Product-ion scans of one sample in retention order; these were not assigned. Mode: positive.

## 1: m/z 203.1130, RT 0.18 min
82.9941 719
101.0023 999
102.9453 71
110.9974 86
119.0113 210
143.0112 238
143.0463 423
155.0744 55
161.0185 59
161.0567 286
161.0875 89
168.0974 45
173.0993 46
185.0882 135

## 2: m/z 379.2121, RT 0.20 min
149.0215 136
154.9309 88
172.9403 144
196.9411 81
214.9528 999
232.9633 238
256.9633 293
256.9977 96
258.9412 74
258.9623 173
274.9762 117
275.0106 100
276.9531 80
319.0078 60

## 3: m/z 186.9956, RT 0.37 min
104.9930 999
112.8956 161
186.9950 259

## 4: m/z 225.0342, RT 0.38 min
82.9447 184
104.9542 84
104.9921 999
112.8958 600
116.9928 174
140.9409 58
150.9834 100
157.0655 61
164.9927 244
165.0110 175
165.0289 42
166.9490 84
183.0775 66
225.0320 269

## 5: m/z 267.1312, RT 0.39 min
94.9372 39
112.8937 68
114.8947 113
116.8902 85
135.0006 46
150.9750 109
163.1059 50
168.9498 204
184.8876 54
185.0991 54
207.0130 57
223.1485 74
250.1018 377
267.1323 999

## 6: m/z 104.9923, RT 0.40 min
58.0642 62
59.0685 154
60.0787 80
61.0817 209
64.0148 999
77.0346 48
104.9896 438

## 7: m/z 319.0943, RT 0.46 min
94.9309 72
129.0698 47
136.9397 477
138.9378 902
145.1034 48
189.1639 121
218.9420 185
220.9410 437
236.9154 177
241.1985 61
274.9095 126
283.2047 61
301.2148 318
319.0927 999

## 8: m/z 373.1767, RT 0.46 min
147.1167 18
192.9700 13
209.0149 12
213.1631 21
239.1831 12
245.1557 17
273.0772 14
275.0445 28
275.1040 11
302.2193 14
313.1084 21
313.2024 14
355.2647 229
373.1742 999

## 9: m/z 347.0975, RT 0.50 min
120.9663 999
287.0779 764
329.2092 48
347.0993 332

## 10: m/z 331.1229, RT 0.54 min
104.9932 999
150.0271 55
155.1081 84
172.1070 59
195.1388 75
271.1036 997
278.2208 365
289.1094 43
296.2307 248

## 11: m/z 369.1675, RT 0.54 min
101.0588 28
105.0677 397
133.0611 32
144.9230 99
185.0910 37
271.1260 45
287.1529 186
309.0684 72
309.1714 48
351.1921 77
352.1899 77
352.2304 206
369.1628 999

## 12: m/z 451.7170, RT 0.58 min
107.0869 130
111.0406 88
119.0843 762
131.0973 48
135.0781 999
434.1633 609
434.3210 348
434.3391 348

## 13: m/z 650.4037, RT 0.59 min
119.0850 152
135.0797 47
219.1726 619
236.0980 46
236.1626 61
281.1394 114
295.1166 42
387.1829 70
415.2117 910
432.2358 473
437.1920 155
453.1702 112
454.1674 128
650.4009 999

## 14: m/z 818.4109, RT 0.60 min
119.0852 114
281.1384 59
387.1801 256
404.2067 150
415.2113 999
432.2381 491
818.4085 229

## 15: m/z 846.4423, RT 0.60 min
119.0856 127
135.0803 42
281.1388 90
415.2117 999
432.2382 423
846.4430 161

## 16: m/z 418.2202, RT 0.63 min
116.0616 40
118.0735 41
119.0860 709
120.0890 701
121.0930 229
122.0977 39
135.0797 48
136.0833 56
340.1662 90
358.1772 119
383.3415 41
400.2087 47
401.2159 65
418.2173 999

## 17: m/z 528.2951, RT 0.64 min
119.0860 410
135.0798 162
177.1106 44
239.1524 45
281.1394 137
327.2003 138
415.2123 999
454.1669 165
493.3759 64
528.2971 189

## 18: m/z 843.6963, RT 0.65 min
415.2064 49
428.1343 58
429.2417 50
437.1958 89
453.1648 999
454.1764 55
455.1672 230
456.1714 159
457.1640 102
457.1790 89

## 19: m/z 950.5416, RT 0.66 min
184.0726 41
453.1694 361
454.1726 365
518.3224 999
535.1599 135
536.1747 80
536.3312 902
890.3438 41
950.5372 135

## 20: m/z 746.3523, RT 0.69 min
119.0853 110
281.1350 61
415.2112 999
432.2385 518

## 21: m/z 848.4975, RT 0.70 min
119.0849 161
120.0883 67
135.0798 41
281.1381 62
282.1417 47
415.2112 676
416.2148 999
417.2178 649
432.2375 331
433.2414 489
434.2439 343

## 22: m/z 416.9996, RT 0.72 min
119.0855 999
120.0887 655
121.0920 178
135.0796 94
136.0827 60

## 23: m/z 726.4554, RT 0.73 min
119.0858 140
281.1390 63
295.2270 52
415.2099 999
432.2377 377
726.4495 80

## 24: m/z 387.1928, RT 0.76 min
175.0145 334
231.0770 64
275.0685 106
313.1200 68
314.1223 211
331.1302 999
370.1858 341
387.1932 909

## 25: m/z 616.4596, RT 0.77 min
59.0508 27
117.0898 65
175.1337 58
202.1809 20
233.1749 58
291.2172 41
319.2255 22
415.2027 42
415.2546 27
498.1562 41
556.1290 20
557.1652 247
599.4343 304
616.4654 999

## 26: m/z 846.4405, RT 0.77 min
119.0856 97
281.1389 67
415.2120 999
432.2390 292
846.4448 108

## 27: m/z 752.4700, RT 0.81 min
119.0856 112
281.1387 72
415.2122 999
432.2394 223

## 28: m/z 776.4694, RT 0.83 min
119.0853 95
281.1389 57
327.2343 52
415.2107 999
432.2385 232
453.1687 198
454.1697 257
455.1690 230
456.1695 212

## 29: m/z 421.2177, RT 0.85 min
153.0738 50
231.0699 9
257.0054 12
287.1466 159
341.1749 24
343.1729 18
343.1931 129
359.1811 26
361.1908 36
361.2061 62
375.1536 9
403.2400 9
404.2099 9
421.2188 999

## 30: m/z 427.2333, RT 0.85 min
59.0634 313
283.1694 13
284.1725 33
349.1975 22
365.2080 68
367.1827 15
367.2084 23
409.3293 16
427.2315 999

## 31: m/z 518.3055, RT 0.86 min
119.0850 394
135.0794 131
184.0712 66
281.1382 142
295.1198 59
297.1365 69
415.2105 999
458.1638 77
501.2831 598

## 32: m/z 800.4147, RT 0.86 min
119.0858 90
281.1389 60
313.1208 101
369.1816 482
386.2095 240
415.2118 999
432.2379 253
453.1673 65
454.1722 82
800.4138 223

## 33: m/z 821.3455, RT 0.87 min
407.1356 158
407.1825 262
437.1936 429
453.1671 999

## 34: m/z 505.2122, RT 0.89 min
119.0835 48
337.0298 411
341.1696 98
393.0879 999
423.1560 77
449.1495 588
488.2792 97
505.2070 189

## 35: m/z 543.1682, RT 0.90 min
184.0735 110
185.0766 29
437.1950 27
470.1227 109
483.1647 27
487.1052 517
526.1865 176
543.1673 999

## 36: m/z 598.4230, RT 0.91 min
230.2477 999
581.4275 44
598.4270 369

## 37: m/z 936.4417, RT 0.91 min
119.0846 75
281.1399 78
393.0842 66
415.2123 999
432.2392 315
449.1500 478
505.2072 63
522.2390 223
616.1787 186
919.4126 47
936.4406 532

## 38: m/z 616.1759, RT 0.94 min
89.0599 7
133.0829 11
177.1145 10
230.2471 19
274.2673 15
459.2593 6
459.2828 17
498.1426 6
555.3661 7
557.1665 118
599.4402 9
616.1760 999

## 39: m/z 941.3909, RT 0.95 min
437.1419 125
437.1913 999
542.3258 70
544.3626 140
941.3829 262

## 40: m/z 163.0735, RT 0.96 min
51.0259 49
77.0392 592
105.0339 999
163.0759 693

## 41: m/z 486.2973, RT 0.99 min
59.0605 15
88.1123 344
89.1156 16
173.1344 34
283.1806 70
405.3423 18
469.2249 61
469.2482 151
486.2983 999

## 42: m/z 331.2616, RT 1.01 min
91.0548 834
92.0582 474
119.0859 44
149.0225 879
150.0260 667
205.0855 180
206.0883 292
240.0725 78
272.2003 43
313.1436 59
313.2546 72
314.1480 999
314.2196 45
331.2620 804

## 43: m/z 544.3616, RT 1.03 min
88.1128 999
104.1085 192
105.1095 52
119.0878 50
184.0724 637
185.0761 268
186.0767 201
439.2526 58
471.1217 112
484.1171 74
488.1093 243
526.3141 531
527.1873 223
542.5820 112

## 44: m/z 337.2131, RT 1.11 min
59.0626 212
119.0852 31
123.0788 14
133.0640 198
142.0757 22
144.0898 23
154.9315 16
159.1158 152
172.9401 25
187.1106 90
217.0406 9
319.2730 56
320.2257 11
337.2115 999

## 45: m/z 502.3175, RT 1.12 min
88.0738 23
88.1119 238
107.0835 17
119.0872 89
119.1007 27
131.0773 37
263.1412 13
281.1349 27
313.2718 58
415.2046 17
425.2292 50
484.2862 36
485.1516 18
502.3197 999

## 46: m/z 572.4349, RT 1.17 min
133.0827 80
184.0740 96
262.0561 75
274.2759 131
393.0840 138
415.2647 114
449.1561 284
554.3192 62
555.3281 202
555.4053 337
555.4333 78
555.4495 78
568.3261 79
572.4323 999

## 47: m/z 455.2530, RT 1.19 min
59.0620 475
119.0810 26
438.3461 66
455.2519 999

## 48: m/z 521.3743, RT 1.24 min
104.1074 70
124.9993 59
184.0732 999
185.0760 283
503.3315 225

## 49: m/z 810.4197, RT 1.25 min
175.0915 100
263.1234 75
319.1980 75
397.2029 999
520.3396 132
532.2759 156
542.3224 138
550.3320 79
551.3191 79
558.3018 239
563.3169 100
793.5321 348
807.9100 144
810.4161 240

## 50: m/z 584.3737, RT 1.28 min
86.0953 21
104.1074 122
184.0744 40
206.0503 23
402.1964 19
524.2349 26
525.2231 241
549.4265 43
554.3139 76
566.2958 38
566.3411 22
567.4669 22
582.4056 17
584.3673 999

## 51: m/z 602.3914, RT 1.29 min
184.0735 109
526.3279 60
544.3390 999
602.3900 88

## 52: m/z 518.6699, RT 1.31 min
104.1077 349
124.9999 203
184.0756 999
415.2100 247
421.3597 187
459.2415 130
460.2644 910
483.3063 267
494.3211 270
500.3137 136
500.3358 136
502.3322 204
516.3053 723

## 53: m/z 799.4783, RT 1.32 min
104.1083 35
184.0739 11
455.1796 25
502.3182 11
502.3377 12
509.7776 12
520.3283 9
520.3459 9
521.3546 20
539.3113 43
539.8154 46
542.3246 12
558.2996 43
799.4786 999

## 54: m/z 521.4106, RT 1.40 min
86.0978 51
104.1083 267
105.1111 75
125.0002 77
184.0737 999
185.0766 336
338.2775 51
503.3328 605
519.6752 62

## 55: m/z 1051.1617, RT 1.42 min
104.1075 9
184.0737 6
502.3224 5
520.3374 17
521.3404 10
534.3560 6
542.3249 12
786.9725 7
803.4692 8
1015.7031 7
1037.6400 6
1039.6592 11
1040.6938 9
1051.1542 999

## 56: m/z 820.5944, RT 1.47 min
459.2485 88
518.3221 883
542.3218 87
635.3830 110
820.5997 999

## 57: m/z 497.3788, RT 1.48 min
125.0004 55
184.0736 999
185.0766 345
479.3321 93

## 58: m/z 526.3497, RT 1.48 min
104.1071 52
133.0859 27
161.0223 22
184.0757 15
287.2640 22
327.2047 48
337.2745 79
385.2805 23
423.2500 85
467.2703 323
475.2139 17
509.3957 24
518.3270 36
526.3478 999

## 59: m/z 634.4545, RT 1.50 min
133.0840 33
184.0711 44
247.2090 25
291.2298 52
491.2791 29
502.3316 19
518.3234 45
547.3508 68
547.3747 26
573.3989 21
617.1734 66
617.4241 143
617.4526 16
634.4515 999

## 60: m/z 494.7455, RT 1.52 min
104.1086 184
125.0019 77
184.0748 999
311.2509 61
417.2349 70
449.1960 73
476.3097 573
476.3511 75
477.3011 75

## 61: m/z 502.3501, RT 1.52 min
104.1091 20
161.0200 15
247.2061 17
313.2734 69
319.2851 22
359.2044 44
399.2448 32
443.2746 327
485.3448 127
502.3484 999

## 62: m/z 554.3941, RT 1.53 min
184.0734 211
478.3284 61
496.3399 999
554.3906 110

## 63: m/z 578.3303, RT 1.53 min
104.1074 73
184.0724 25
266.0638 22
403.2122 15
459.2424 86
462.2770 19
478.3175 14
480.2908 41
518.3198 256
520.3419 124
526.3029 45
560.3304 14
561.2636 15
578.3294 999

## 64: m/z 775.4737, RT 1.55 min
104.1086 52
184.0732 33
437.2147 26
475.2197 27
478.3137 34
496.3342 170
497.3464 151
518.3228 63
519.3206 35
520.3246 35
534.2957 43
535.3028 59
595.3124 30
775.4811 999

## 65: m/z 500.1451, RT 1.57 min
104.1071 281
105.1100 160
125.0010 124
184.0730 999
185.0766 453
186.0774 676
187.0812 216
313.2746 121
314.2751 102
443.2735 314
478.3245 189
482.3387 394
496.3365 699
497.3423 603

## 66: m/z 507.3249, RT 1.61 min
104.1071 107
184.0731 114
195.0579 33
240.0988 25
313.2712 33
342.1840 38
459.2474 215
462.2798 84
478.3321 199
480.2918 69
496.3371 509
498.3135 54
505.7174 29
507.3222 999

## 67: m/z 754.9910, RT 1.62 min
104.1072 94
184.0728 111
459.2469 201
478.3271 112
496.3376 726
518.3209 874
754.9896 999

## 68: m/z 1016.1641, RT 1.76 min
104.1066 84
496.3416 161
518.3234 68
519.3275 62
522.3569 410
523.3541 144
544.3324 105
545.3360 32
560.2971 206
712.4470 48
991.6758 57
992.6827 99
1013.6079 57
1016.1563 999

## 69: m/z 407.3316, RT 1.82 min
133.0890 45
209.0458 57
224.0633 103
239.1463 89
347.1852 999
390.1043 135
407.3337 287

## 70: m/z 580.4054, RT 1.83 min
184.0735 115
504.3449 63
522.3555 999
580.4090 122

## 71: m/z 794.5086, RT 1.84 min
104.1085 44
184.0693 34
485.2729 81
486.2487 30
486.2761 22
490.3820 37
504.3236 23
505.3447 23
522.3578 380
523.3597 265
544.3377 395
544.3663 73
545.3352 163
794.5187 999

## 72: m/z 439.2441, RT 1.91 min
319.1941 999
337.2046 243
379.2166 233
439.2455 83

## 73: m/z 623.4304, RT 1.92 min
184.0719 171
343.1934 999
522.3543 140

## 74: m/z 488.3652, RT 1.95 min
385.2676 40
397.2041 24
415.2117 37
429.2956 546
471.2091 30
471.2711 42
488.3684 999

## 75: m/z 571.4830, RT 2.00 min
89.0606 162
133.0851 294
134.0886 87
177.1122 175
178.1153 73
221.1393 47
283.1741 42
327.2018 49
328.2050 48
371.2273 755
372.2308 999
512.2819 155
554.4350 265

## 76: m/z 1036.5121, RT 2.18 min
397.2021 61
531.2740 999
548.2999 452
1036.5072 269

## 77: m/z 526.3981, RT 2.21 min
125.0000 41
184.0734 999
185.0763 446
186.0773 320
453.1218 54
508.3633 113
509.1849 363

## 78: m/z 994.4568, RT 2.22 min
377.0885 136
433.1524 564
488.2457 41
489.2155 999
506.2411 325
865.3069 247
921.3672 96
977.4238 186
994.4421 248

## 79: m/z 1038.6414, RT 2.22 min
119.0857 68
263.1233 71
307.1145 96
508.3775 999
525.3693 58
531.2734 509
532.2773 984
533.2790 990
548.2876 228
548.3086 83
549.2993 334
550.3071 381
916.5236 77
1038.6403 129

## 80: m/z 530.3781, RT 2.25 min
274.2741 19
341.3059 183
347.3134 60
471.3061 354
530.3793 999

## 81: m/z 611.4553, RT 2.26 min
184.0722 241
295.1938 828
313.2063 465
331.2153 58
355.2177 109
524.3726 798
551.4352 999
569.4374 99
611.4592 237

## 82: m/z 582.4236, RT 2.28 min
184.0731 244
524.3718 999
582.4255 140

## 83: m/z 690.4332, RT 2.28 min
184.0736 140
341.3093 23
493.3147 11
507.3564 11
510.7710 28
510.7850 28
524.3709 23
546.3500 41
562.3011 20
562.3246 128
565.2119 24
628.3373 35
673.4792 13
690.4410 999

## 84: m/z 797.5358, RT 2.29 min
104.1074 31
184.0732 92
399.3171 25
487.2825 47
506.3541 28
524.3690 257
525.3734 115
535.8572 15
543.3412 22
546.3505 282
547.3551 126
677.2681 25
779.5123 32
797.5424 999

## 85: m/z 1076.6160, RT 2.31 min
487.2787 82
546.3511 999
819.5582 85
820.5631 103
1076.6199 383

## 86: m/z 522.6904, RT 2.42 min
86.0978 50
104.1086 203
124.9993 49
184.0732 999
339.2931 48
500.7979 51
504.3484 254
506.3632 67

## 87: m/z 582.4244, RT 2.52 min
184.0731 101
506.3607 58
524.3715 999
582.4249 118

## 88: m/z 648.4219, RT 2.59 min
184.0730 312
393.0868 22
469.1171 40
473.2374 21
503.2382 16
525.1721 62
525.1998 24
532.3034 48
581.2303 64
581.2498 56
588.3364 56
637.2969 21
643.2995 35
648.4238 999

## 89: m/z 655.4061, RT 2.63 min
337.0239 41
393.0859 46
525.1802 78
526.1830 145
581.2415 175
582.2433 404
637.3039 104
638.3050 999

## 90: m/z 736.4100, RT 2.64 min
83.0841 6
100.1119 90
582.2564 10
600.3266 7
600.8246 7
676.2070 11
706.2687 11
714.2734 15
714.7559 12
714.7804 8
718.5011 12
733.9052 16
734.0850 19
736.4086 999

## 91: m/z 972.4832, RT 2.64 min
581.2411 185
637.3032 999
638.3109 61
654.3306 345
972.4800 186

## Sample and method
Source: Rattus norvegicus
Time: 52 weeks of diet
Genotype: low capacity runner
Treatment: caloric restriction 40%
Material: plasma
Feeding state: Fast
Method: reversed phase LC-QTOF
Dataset: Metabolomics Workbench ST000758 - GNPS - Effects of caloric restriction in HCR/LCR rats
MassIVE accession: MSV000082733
